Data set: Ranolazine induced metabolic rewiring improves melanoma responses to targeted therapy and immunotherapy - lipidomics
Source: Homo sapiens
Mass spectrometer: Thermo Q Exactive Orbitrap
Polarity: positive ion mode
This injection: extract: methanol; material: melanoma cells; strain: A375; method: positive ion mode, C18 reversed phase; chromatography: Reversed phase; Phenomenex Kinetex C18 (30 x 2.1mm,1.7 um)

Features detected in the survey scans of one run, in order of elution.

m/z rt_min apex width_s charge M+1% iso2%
453.2813 2.31 8.4e4 37 - - -
274.1651 2.31 7.4e4 37 - - -
374.2174 2.31 6.9e4 35 - - -
181.0862 2.31 6.7e4 42 - - -
567.3490 2.31 6.7e4 35 - - -
228.1599 2.31 6.5e4 127 - - -
327.1795 2.31 6.3e4 37 - - -
563.3539 2.31 5.3e4 9 - - -
225.1128 2.31 5.1e4 5 - - -
417.2231 2.31 5.1e4 20 - - -
151.0756 2.31 4.7e4 6 - - -
235.1332 2.31 4.4e4 20 - - -
388.3423 2.33 2.7e5 5 - - -
429.3695 2.33 2.3e5 5 - - -
394.3025 2.33 2.1e5 5 - - -
458.4208 2.33 1.5e5 10 - - -
301.2376 2.33 1.4e5 5 - - -
433.2548 2.33 1.4e5 48 - - -
337.2739 2.33 1.1e5 15 - - -
147.0653 2.33 1.0e5 8 - - -
891.5111 2.33 1.0e5 5 - - -
365.2290 2.33 8.9e4 47 - - -
533.3089 2.33 8.6e4 46 - - -
553.3335 2.33 8.0e4 46 - - -
241.1801 2.33 7.7e4 10 - - -
521.3084 2.33 6.8e4 44 - - -
573.3397 2.33 5.9e4 30 - - -
367.1730 2.33 5.6e4 33 - - -
407.2391 2.33 5.2e4 10 - - -
448.2550 2.33 5.1e4 19 - - -
390.2134 2.33 5.0e4 9 - - -
437.2510 2.33 4.5e4 8 - - -
423.2706 2.35 1.1e5 52 - - -
535.3239 2.35 1.1e5 48 - - -
497.3074 2.35 1.1e5 44 - - -
495.2919 2.35 1.1e5 43 - - -
403.2442 2.35 1.1e5 48 - - -
477.2816 2.35 1.1e5 49 - - -
517.3141 2.35 9.6e4 51 - - -
503.2974 2.35 9.3e4 51 - - -
195.1231 2.35 8.5e4 135 - - -
445.2552 2.35 8.2e4 47 - - -
269.1384 2.35 7.8e4 48 - - -
445.2915 2.35 6.9e4 66 - - -
403.2800 2.35 6.4e4 20 - - -
563.3186 2.35 6.2e4 39 - - -
607.3819 2.35 5.3e4 17 - - -
487.2663 2.35 5.1e4 6 - - -
365.1952 2.35 4.8e4 18 - - -
345.1902 2.35 4.5e4 13 - - -
673.5280 2.37 3.0e5 5 - - -
702.2140 2.37 2.4e5 4 - - -
623.5039 2.37 2.0e5 5 1 39 -
385.2945 2.37 2.0e5 6 - - -
900.5609 2.37 1.8e5 5 1 60 -
728.5098 2.37 1.7e5 4 - - -
399.3477 2.37 1.2e5 19 - - -
519.3279 2.37 1.1e5 48 - - -
421.3290 2.37 1.1e5 8 - - -
505.3128 2.37 1.1e5 47 - - -
203.1131 2.37 5.0e4 18 - - -
523.4714 2.39 1.3e5 9 - - -
495.4892 2.39 6.9e4 9 - - -
519.2936 2.39 6.8e4 41 - - -
573.4891 2.39 5.8e4 6 - - -
219.0908 2.39 5.3e4 10 - - -
273.1677 2.39 4.9e4 8 - - -
437.4360 2.42 1.6e5 13 - - -
808.5123 2.42 1.4e5 8 1 57 -
139.1231 2.42 7.3e4 30 - - -
339.2899 2.44 2.7e5 13 1 21 -
861.5482 2.46 1.5e5 6 1 54 -
883.5330 2.46 1.1e5 9 - - -
271.2271 2.46 3.8e4 10 - - -
419.3159 2.48 2.8e5 13 1 29 -
810.5288 2.48 2.8e5 9 1 54 -
563.5033 2.48 2.4e5 6 - - -
664.4916 2.48 1.3e5 5 - - -
750.5652 2.48 9.3e4 9 - - -
501.3560 2.48 7.9e4 6 - - -
726.5056 2.50 2.1e5 11 1 39 -
722.5338 2.50 2.1e5 6 1 44 -
589.5198 2.50 2.1e5 5 - - -
419.2757 2.50 6.2e4 63 - - -
784.5114 2.52 2.6e5 8 - - -
690.5071 2.52 2.2e5 6 - - -
824.5439 2.52 2.0e5 6 - - -
623.5726 2.52 8.8e4 17 - - -
892.5901 2.52 8.6e4 13 - - -
405.2597 2.52 8.1e4 65 - - -
477.3180 2.52 6.9e4 48 - - -
429.2605 2.52 6.8e4 28 - - -
477.3696 2.52 6.0e4 13 - - -
519.3684 2.54 2.3e5 9 - - -
663.3661 2.54 1.9e5 8 - - -
647.3924 2.54 1.7e5 8 - - -
413.3264 2.54 1.3e5 8 - - -
461.2865 2.54 1.3e5 61 - - -
776.2314 2.54 1.1e5 6 - - -
433.3313 2.54 1.0e5 9 - - -
777.5839 2.54 1.0e5 9 - - -
415.2443 2.54 7.7e4 48 - - -
615.5352 2.54 7.6e4 6 - - -
169.1226 2.54 6.1e4 85 - - -
535.3597 2.54 6.0e4 13 - - -
388.2698 2.54 4.4e4 13 - - -
913.5795 2.56 2.8e5 6 1 53 -
852.5558 2.56 1.5e5 10 - - -
336.2016 2.56 9.1e4 59 - - -
487.3023 2.56 7.7e4 48 - - -
457.2915 2.56 5.8e4 10 - - -
748.5487 2.59 2.8e5 10 - - -
821.6363 2.59 1.4e5 4 - - -
786.5733 2.59 1.2e5 11 - - -
860.5396 2.59 1.2e5 6 - - -
533.3445 2.59 1.0e5 47 - - -
575.3558 2.59 9.1e4 44 - - -
366.3733 2.59 7.9e4 6 - - -
402.2489 2.59 7.2e4 46 - - -
515.3337 2.59 6.9e4 46 - - -
589.3702 2.59 6.7e4 48 - - -
501.3181 2.59 6.7e4 48 - - -
521.3443 2.59 6.3e4 47 - - -
545.3086 2.59 6.2e4 46 - - -
503.3335 2.59 5.7e4 47 - - -
432.2961 2.59 4.9e4 15 - - -
812.5902 2.61 2.8e5 14 - - -
774.5663 2.61 1.3e5 10 - - -
421.2547 2.61 1.3e5 51 - - -
537.5367 2.61 1.0e5 6 - - -
373.2337 2.61 6.8e4 38 - - -
605.3656 2.61 6.3e4 46 - - -
225.1124 2.61 5.7e4 9 - - -
139.0948 2.61 5.5e4 24 - - -
505.4002 2.63 2.5e5 10 - - -
865.5789 2.63 1.6e5 6 - - -
178.1228 2.63 6.2e4 27 - - -
813.5464 2.65 2.6e5 14 - - -
847.6537 2.65 2.1e5 8 - - -
824.5806 2.65 1.7e5 8 - - -
915.5941 2.65 1.6e5 11 - - -
707.4557 2.65 1.1e5 8 - - -
688.5270 2.65 1.1e5 11 - - -
911.6867 2.65 1.0e5 9 - - -
427.3783 2.65 8.7e4 9 - - -
800.5842 2.65 7.8e4 11 - - -
307.1906 2.65 6.1e4 8 - - -
257.1386 2.65 5.7e4 48 - - -
873.6686 2.67 2.8e5 6 1 52 -
737.5008 2.67 2.7e5 6 - - -
866.5879 2.67 1.4e5 9 - - -
688.4920 2.67 9.5e4 8 - - -
852.6212 2.71 3.0e5 6 - - -
445.1197 2.71 2.9e5 10 1 34 -
679.4487 2.71 2.7e5 6 - - -
714.5072 2.71 2.7e5 6 1 33 -
835.6538 2.71 2.4e5 10 1 70 -
1486.0796 2.71 2.0e5 9 1 70 -
1451.0891 2.71 1.9e5 5 - - -
887.6844 2.71 1.7e5 10 - - -
657.2346 2.71 1.2e5 13 - - -
420.3317 2.71 1.2e5 16 - - -
239.1280 2.71 8.6e4 66 - - -
195.1019 2.71 7.6e4 63 - - -
899.6841 2.73 3.0e5 6 1 66 -
923.6852 2.73 2.7e5 6 1 67 -
937.6992 2.73 2.3e5 6 - - -
752.5595 2.73 2.0e5 7 - - -
183.1360 2.73 1.9e5 5 - - -
649.4006 2.73 1.7e5 11 - - -
295.1907 2.73 1.0e5 59 - - -
228.2322 2.73 9.1e4 23 - - -
147.1574 2.73 8.9e4 44 - - -
241.1436 2.73 8.9e4 56 - - -
223.1331 2.73 8.5e4 53 - - -
285.1698 2.73 8.4e4 53 - - -
237.1488 2.73 8.1e4 57 - - -
796.5274 2.75 2.4e5 4 1 64 -
854.6341 2.75 1.9e5 5 - - -
741.5615 2.75 1.5e5 7 - - -
913.7007 2.75 1.5e5 8 - - -
225.1488 2.75 6.7e4 93 - - -
915.7147 2.78 2.7e5 7 - - -
1450.1186 2.78 2.5e5 9 1 79 -
939.7129 2.78 1.9e5 7 - - -
849.6220 2.78 1.5e5 17 - - -
888.6883 2.78 1.0e5 9 - - -
884.6146 2.80 2.5e5 6 - - -
183.6399 2.82 1.6e5 5 - - -
237.1852 2.82 9.2e4 111 - - -
826.6440 2.84 2.5e5 7 - - -
190.3945 2.84 2.1e5 7 - - -
757.6235 2.84 1.9e5 5 - - -
856.6526 2.84 1.3e5 7 - - -
772.5251 2.86 3.0e5 10 - - -
848.6208 2.86 2.6e5 12 - - -
759.9872 2.86 2.1e5 10 - - -
761.1619 2.86 2.1e5 9 - - -
196.6475 2.88 2.4e5 9 - - -
853.6639 2.88 2.0e5 7 - - -
886.6268 2.88 1.7e5 9 - - -
783.6367 2.88 1.5e5 10 - - -
651.5346 2.88 1.4e5 7 - - -
803.6506 2.90 2.4e5 5 - - -
609.5254 2.90 1.7e5 11 - - -
828.6594 2.92 2.5e5 7 - - -
859.6702 2.92 2.3e5 9 - - -
750.6171 2.92 1.3e5 5 - - -
653.5503 2.92 1.1e5 10 - - -
1490.1506 2.94 2.9e5 6 - - -
364.2608 2.94 2.7e5 10 - - -
863.7192 2.94 2.5e5 11 1 87 -
1487.1176 2.94 2.3e5 11 1 122 -
802.5720 2.94 2.3e5 16 - - -
888.6492 2.94 2.0e5 7 - - -
591.5353 2.94 1.9e5 6 - - -
1483.1729 2.94 1.7e5 7 - - -
879.6765 2.94 1.3e5 7 - - -
390.2766 2.94 1.3e5 14 - - -
879.7095 2.96 3.1e5 20 - - -
893.7269 2.96 2.8e5 12 - - -
826.5704 2.96 1.3e5 10 - - -
1470.0840 2.96 1.2e5 9 - - -
610.1843 2.98 2.9e5 4 - - -
800.5577 2.98 2.8e5 10 - - -
919.7478 2.98 2.5e5 9 - - -
896.6794 2.98 2.4e5 11 1 68 -
539.5424 2.98 2.3e5 7 - - -
540.5358 2.98 1.9e5 11 - - -
387.2894 2.98 1.8e5 25 - - -
624.6419 2.98 1.6e5 5 - - -
922.6986 2.98 1.2e5 6 - - -
558.5090 3.00 3.0e5 5 1 50 -
1498.1155 3.00 2.8e5 11 1 87 -
608.5263 3.00 1.8e5 7 - - -
625.5395 3.02 2.9e5 5 - - -
658.5409 3.02 2.9e5 9 - - -
523.4720 3.02 2.7e5 5 - - -
566.5512 3.02 2.1e5 9 - - -
880.6856 3.02 1.8e5 9 - - -
878.6674 3.02 1.7e5 12 - - -
548.5407 3.02 1.5e5 7 - - -
803.5744 3.02 1.1e5 12 - - -
634.5405 3.04 2.8e5 9 - - -
854.6701 3.04 2.6e5 14 1 58 -
882.7020 3.04 1.5e5 10 - - -
666.6413 3.06 1.5e5 9 - - -
282.2791 3.09 1.4e5 14 - - -
1158.7833 3.09 9.8e4 6 - - -
475.3016 3.09 9.4e4 10 - - -
792.6715 3.11 3.0e5 8 - - -
851.6357 3.11 2.2e5 6 - - -
285.2423 3.11 2.1e5 17 - - -
622.6509 3.11 1.0e5 7 - - -
264.2684 3.11 9.9e4 21 - - -
918.6939 3.13 2.4e5 8 1 60 -
617.5124 3.13 2.4e5 5 - - -
644.5620 3.13 2.2e5 6 - - -
976.7579 3.13 1.8e5 5 - - -
461.2870 3.13 9.5e4 22 - - -
600.5567 3.15 3.0e5 6 - - -
620.5980 3.15 2.9e5 4 - - -
667.5278 3.15 2.8e5 5 - - -
876.6858 3.15 2.7e5 8 - - -
361.2740 3.15 1.8e5 10 - - -
643.5283 3.15 1.2e5 8 - - -
421.2549 3.15 8.0e4 5 - - -
834.6367 3.17 2.4e5 5 - - -
337.2739 3.17 1.6e5 20 - - -
327.2896 3.17 1.2e5 8 - - -
200.0597 3.17 8.1e4 21 - - -
854.6993 3.19 2.6e5 8 - - -
652.5883 3.19 2.1e5 5 - - -
1425.9787 3.19 1.9e5 6 1 108 -
547.4728 3.19 1.8e5 9 - - -
852.6455 3.19 1.7e5 11 - - -
555.5354 3.21 2.9e5 5 - - -
1451.9938 3.21 2.3e5 5 1 74 -
1392.9941 3.21 1.6e5 8 - - -
359.3158 3.21 1.4e5 19 - - -
884.7102 3.23 3.0e5 5 - - -
786.6364 3.23 2.7e5 8 - - -
598.5775 3.23 2.4e5 5 - - -
657.5825 3.23 2.0e5 6 - - -
672.5930 3.23 1.8e5 8 - - -
880.7150 3.23 1.7e5 9 - - -
625.5202 3.23 1.7e5 6 - - -
587.5051 3.23 1.5e5 5 - - -
922.7255 3.23 1.4e5 8 - - -
843.7301 3.25 2.5e5 9 - - -
1377.9819 3.25 2.0e5 4 - - -
1497.0516 3.25 1.9e5 6 1 78 95
1442.0042 3.25 1.8e5 10 - - -
662.6453 3.28 2.5e5 5 - - -
704.5810 3.28 9.7e4 30 - - -
565.5568 3.30 2.5e5 5 1 48 -
886.7262 3.30 2.0e5 5 - - -
668.6191 3.30 1.6e5 5 - - -
265.1437 3.30 1.0e5 99 - - -
706.7455 3.30 9.9e4 5 - - -
229.1438 3.30 9.8e4 100 - - -
858.7314 3.32 1.9e5 5 - - -
696.6512 3.36 1.9e5 5 - - -
678.6769 3.36 1.3e5 5 - - -
1480.1021 3.38 9.0e4 5 - - -
724.6827 3.43 2.1e5 4 - - -
698.6670 3.43 1.5e5 4 - - -
663.6295 3.43 1.2e5 5 - - -
242.1391 3.43 5.3e4 11 - - -
446.2755 3.47 4.6e4 8 - - -
355.2123 3.47 4.3e4 9 - - -
863.6925 3.49 2.3e5 8 - - -
197.0813 3.49 1.4e5 8 - - -
199.1697 3.49 3.9e4 7 - - -
894.7548 3.51 3.0e5 6 1 70 -
844.7400 3.51 1.8e5 6 - - -
868.7400 3.51 1.4e5 6 - - -
920.7703 3.54 2.8e5 6 - - -
768.7082 3.54 1.6e5 5 - - -
795.7256 3.54 1.5e5 5 - - -
834.7548 3.56 3.0e5 5 - - -
702.6188 3.56 2.8e5 6 - - -
383.3311 3.56 2.4e5 19 - - -
336.2020 3.56 1.9e5 102 - - -
221.2225 3.56 1.9e5 23 - - -
972.8007 3.56 1.8e5 5 - - -
782.7234 3.56 1.5e5 5 - - -
239.1281 3.56 1.2e5 101 - - -
292.1758 3.56 9.8e4 99 - - -
299.2585 3.56 6.7e4 87 - - -
149.1326 3.58 3.1e5 10 - - -
728.6331 3.58 2.5e5 4 1 62 -
418.2594 3.58 2.5e5 99 - - -
974.8151 3.58 2.5e5 5 - - -
478.3172 3.58 2.4e5 100 1 28 -
137.0963 3.58 2.3e5 110 - - -
673.5907 3.58 2.1e5 8 - - -
478.3895 3.58 1.8e5 21 - - -
378.2122 3.58 1.8e5 105 - - -
159.1170 3.58 1.6e5 14 - - -
197.1175 3.58 1.6e5 109 - - -
133.1013 3.58 1.6e5 11 - - -
362.2177 3.58 1.4e5 110 - - -
245.2265 3.58 1.3e5 10 - - -
145.1013 3.58 1.3e5 11 - - -
285.2578 3.58 1.3e5 6 - - -
131.1627 3.58 1.3e5 107 - - -
269.1751 3.58 1.2e5 102 - - -
301.1650 3.58 1.2e5 92 - - -
139.1119 3.58 1.2e5 109 - - -
523.4719 3.58 1.2e5 6 - - -
295.1908 3.58 1.1e5 104 - - -
385.2226 3.58 1.1e5 32 - - -
304.1759 3.58 1.1e5 90 - - -
163.1119 3.58 1.1e5 91 - - -
278.1602 3.58 1.0e5 91 - - -
260.1496 3.58 1.0e5 94 - - -
175.1120 3.58 9.8e4 95 - - -
460.3277 3.58 9.8e4 18 - - -
485.2733 3.58 9.8e4 82 - - -
460.2911 3.58 9.3e4 27 - - -
225.1488 3.58 9.1e4 94 - - -
281.1751 3.58 9.0e4 90 - - -
329.1964 3.58 8.5e4 91 - - -
416.3005 3.58 8.5e4 17 - - -
221.1176 3.58 8.4e4 92 - - -
476.2861 3.58 8.3e4 77 - - -
419.3159 3.58 8.2e4 45 - - -
406.2441 3.58 8.0e4 88 - - -
219.1383 3.58 8.0e4 91 - - -
526.3182 3.58 7.8e4 78 - - -
790.5620 3.58 7.8e4 14 - - -
504.3170 3.58 7.6e4 21 - - -
186.1128 3.58 7.3e4 86 - - -
410.2393 3.58 7.2e4 86 - - -
518.3333 3.58 7.1e4 81 - - -
235.1697 3.58 6.8e4 92 - - -
229.1075 3.58 6.7e4 91 - - -
233.2265 3.60 2.8e5 10 - - -
135.1169 3.60 2.6e5 10 - - -
1365.2179 3.60 2.4e5 4 - - -
219.2109 3.60 2.3e5 10 - - -
193.1226 3.60 1.6e5 111 - - -
551.5034 3.60 1.5e5 9 - - -
163.1482 3.60 1.4e5 11 - - -
223.1332 3.60 1.3e5 107 - - -
448.2548 3.60 1.2e5 92 - - -
446.3116 3.60 1.1e5 19 - - -
418.2800 3.60 1.1e5 15 - - -
193.1952 3.60 1.1e5 9 - - -
297.1701 3.60 1.1e5 91 - - -
432.2959 3.60 1.0e5 43 - - -
488.3228 3.60 1.0e5 15 - - -
434.2390 3.60 1.0e5 87 - - -
474.3438 3.60 1.0e5 15 - - -
299.2734 3.60 9.2e4 6 - - -
502.3375 3.60 9.2e4 17 - - -
339.1809 3.60 9.1e4 90 - - -
560.3800 3.60 8.0e4 17 - - -
444.2956 3.60 7.8e4 74 - - -
